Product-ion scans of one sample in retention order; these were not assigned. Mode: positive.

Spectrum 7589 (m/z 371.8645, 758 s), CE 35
mz,intensity
78.0760,177
100.0610,178
108.0152,219
127.0952,172
133.8481,165
147.0651,183
274.8805,999
292.8912,254

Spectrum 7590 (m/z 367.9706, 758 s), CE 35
mz,intensity
117.1042,386
120.9560,999
137.9825,736
256.0184,428

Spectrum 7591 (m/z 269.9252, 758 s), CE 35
mz,intensity
74.0379,689
83.0277,999
128.9590,899
228.7906,905

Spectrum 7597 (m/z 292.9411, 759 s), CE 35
mz,intensity
70.9085,488
101.0591,999
175.2106,468
203.2594,560
235.8816,487
269.7790,475
270.7045,462

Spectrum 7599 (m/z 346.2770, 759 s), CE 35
mz,intensity
61.9651,226
67.0725,234
69.9672,181
75.0256,658
93.0361,898
116.0521,358
117.0725,457
128.1418,179
167.8616,195
176.8061,187
304.2291,999

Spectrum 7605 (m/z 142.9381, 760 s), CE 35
mz,intensity
59.9299,880
118.9667,999
120.1466,599

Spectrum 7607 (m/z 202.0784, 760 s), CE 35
mz,intensity
102.0908,42
158.8374,31
202.0769,999

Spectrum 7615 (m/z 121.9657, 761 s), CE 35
mz,intensity
56.9199,654
62.9287,999
71.0443,647
93.0568,856
94.0644,589
111.1341,740

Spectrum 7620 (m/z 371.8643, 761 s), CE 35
mz,intensity
61.0250,249
89.0592,430
268.2626,273
274.8805,999
292.8904,255
296.7098,271
301.1263,243
326.3201,232
336.6958,238
340.0993,266

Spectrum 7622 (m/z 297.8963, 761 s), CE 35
mz,intensity
59.9514,531
87.0435,999
175.9135,651

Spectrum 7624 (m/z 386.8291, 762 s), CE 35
mz,intensity
78.0694,192
110.0995,198
122.8299,199
136.8658,196
194.1438,226
208.9043,999
278.1942,198
283.8243,272
299.2842,207
321.3851,216

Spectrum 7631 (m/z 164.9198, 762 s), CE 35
mz,intensity
67.0500,721
68.8825,770
130.9915,901
164.9200,999

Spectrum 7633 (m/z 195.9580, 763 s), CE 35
mz,intensity
56.7060,379
57.3312,474
67.8299,455
70.6604,496
80.6154,486
89.0591,484
93.4667,482
100.4840,394
116.8218,393
147.3365,559
147.3457,926
147.3546,999
147.3634,918
147.3725,513
159.5381,442
159.6354,423
173.4636,842

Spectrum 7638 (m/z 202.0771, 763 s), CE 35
mz,intensity
52.0280,31
118.9286,35
134.9429,34
202.0769,999

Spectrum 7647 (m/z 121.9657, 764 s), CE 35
mz,intensity
58.1163,467
61.5669,580
65.7357,546
72.1502,461
91.2536,521
93.0568,999
106.3104,517

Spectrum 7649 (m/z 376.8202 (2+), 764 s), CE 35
mz,intensity
87.3060,77
90.2174,78
92.9814,88
93.1536,88
95.9318,80
98.6405,79
99.2572,92
102.5821,96
125.5241,133
159.3341,158
173.4579,999
173.4669,256
186.4576,152
209.3020,163
242.8205,149
248.5108,168
296.8621,671
306.5869,175
367.3325,188
455.2652,159

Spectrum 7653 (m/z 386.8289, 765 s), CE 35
mz,intensity
71.0600,377
138.0509,370
208.9047,999
247.9431,450
309.1175,403

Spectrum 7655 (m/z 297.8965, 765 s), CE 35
mz,intensity
67.0539,650
87.0437,943
95.0849,748
274.8800,999

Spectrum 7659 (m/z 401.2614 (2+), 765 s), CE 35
mz,intensity
89.0591,203
89.6359,71
90.5357,85
91.7099,84
92.1690,102
96.2599,90
96.7150,87
103.5781,96
104.4284,127
107.6668,104
108.2514,94
124.0995,121
129.3019,143
133.0851,178
173.4606,999
214.1110,153
235.7845,153
248.9970,165
253.0865,169
304.6190,176
308.8552,162
334.7741,180
397.6776,179
433.4155,187
519.5325,187
620.7001,175
781.8369,183

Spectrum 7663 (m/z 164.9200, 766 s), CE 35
mz,intensity
51.9213,999
55.9120,896
58.0006,760
95.1123,968
164.9204,952

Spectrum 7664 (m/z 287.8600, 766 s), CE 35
mz,intensity
68.3631,138
69.1409,130
70.7042,142
74.9654,122
83.8282,140
88.4720,134
111.4671,140
131.7955,145
133.2196,147
133.6049,135
171.4882,157
173.4611,999

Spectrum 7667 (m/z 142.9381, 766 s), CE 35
mz,intensity
63.8661,441
73.7477,414
76.8477,500
80.5592,450
87.1943,484
87.8388,427
103.0756,433
118.9667,999

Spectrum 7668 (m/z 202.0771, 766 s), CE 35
mz,intensity
60.0213,25
65.6557,28
94.7973,34
148.1850,32
173.4572,65
173.4658,57
202.0768,999

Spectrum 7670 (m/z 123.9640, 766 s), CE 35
mz,intensity
78.9688,651
112.0388,999

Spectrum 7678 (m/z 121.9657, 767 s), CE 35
mz,intensity
55.9379,719
56.9186,857
59.9995,810
94.0643,999

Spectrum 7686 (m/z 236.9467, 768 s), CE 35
mz,intensity
54.6429,137
55.1717,141
57.3297,124
62.4624,145
74.9371,157
77.2157,167
84.7049,127
92.9607,135
93.6068,129
98.7863,124
115.9635,918
161.4519,149
173.4627,999

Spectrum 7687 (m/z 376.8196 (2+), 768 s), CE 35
mz,intensity
88.5041,143
89.8134,138
90.5226,144
93.5155,146
94.1739,164
97.2852,135
97.7961,165
98.4855,145
99.2504,166
103.0481,183
105.0508,161
107.0700,177
107.5289,165
113.9270,209
128.1656,213
141.4559,247
144.5742,207
145.3341,224
147.3325,199
147.3417,335
147.3513,486
147.3613,514
147.3705,452
147.3799,401
153.5780,212
158.9751,220
161.5398,225
173.4601,712
260.8563,297
296.8624,999
297.4580,290
502.2958,294
595.4824,321

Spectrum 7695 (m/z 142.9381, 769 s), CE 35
mz,intensity
53.8428,999
56.1447,838
62.4880,776
63.8485,783
65.9865,837
67.3740,789
89.5356,799
100.5100,856
118.9663,953

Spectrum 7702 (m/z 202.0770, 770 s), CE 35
mz,intensity
81.1139,32
154.1075,35
202.0770,999

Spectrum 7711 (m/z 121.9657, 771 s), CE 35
mz,intensity
62.9896,624
83.0281,507
93.0568,999
94.0646,833

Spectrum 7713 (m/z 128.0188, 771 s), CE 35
mz,intensity
86.0597,999
86.9555,923
91.9860,772
116.1455,678

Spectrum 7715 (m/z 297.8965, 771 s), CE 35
mz,intensity
67.0538,581
83.8669,494
87.0436,999
89.0591,540
95.0850,552
128.9126,577
232.2112,546

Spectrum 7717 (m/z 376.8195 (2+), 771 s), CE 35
mz,intensity
86.2540,127
88.5113,129
95.1289,118
101.1115,133
104.2932,157
107.8509,147
110.4445,158
114.7862,195
121.7937,156
125.4465,230
136.8719,190
138.8495,215
145.0991,202
145.9228,227
148.8514,223
156.6153,241
158.9666,209
173.4563,999
173.4660,913
173.5850,219
182.0542,240
188.2823,221
296.8619,623
307.6608,234
537.6266,282
556.8248,314

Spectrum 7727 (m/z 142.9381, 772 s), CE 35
mz,intensity
55.9243,629
72.0804,557
75.0996,490
98.1192,550
118.9666,999

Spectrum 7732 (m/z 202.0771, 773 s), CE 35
mz,intensity
63.0304,27
70.0138,26
83.9441,26
92.0763,28
179.9903,30
202.0768,999

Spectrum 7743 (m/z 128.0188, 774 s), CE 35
mz,intensity
62.1795,882
68.4646,900
69.6161,861
74.0334,919
74.2769,999
74.7926,858
85.6237,870
97.7555,955

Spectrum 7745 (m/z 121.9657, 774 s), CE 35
mz,intensity
80.0490,999
85.0314,704
93.0568,980
94.0646,826

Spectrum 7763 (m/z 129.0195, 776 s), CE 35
mz,intensity
64.5862,953
65.5832,892
67.1176,948
91.6345,975
96.9820,999

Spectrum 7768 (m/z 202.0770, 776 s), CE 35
mz,intensity
53.1505,28
59.8678,28
80.1687,37
84.6612,33
109.0613,35
119.5626,31
155.1190,29
173.4586,55
202.0769,999

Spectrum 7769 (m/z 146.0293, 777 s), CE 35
mz,intensity
62.9286,999
86.0596,995
87.0629,979
111.9286,264
121.9656,331
122.9689,481
135.1275,310

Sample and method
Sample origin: Homo sapiens
Mass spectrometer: Obitrap ID-X Tribrid
Method: HILIC, positive ESI, metabolomics
Decomposition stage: Skeletonised
Material: tibial bone
Time: 834 days post-mortem
Clinical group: deceased body donor
Study: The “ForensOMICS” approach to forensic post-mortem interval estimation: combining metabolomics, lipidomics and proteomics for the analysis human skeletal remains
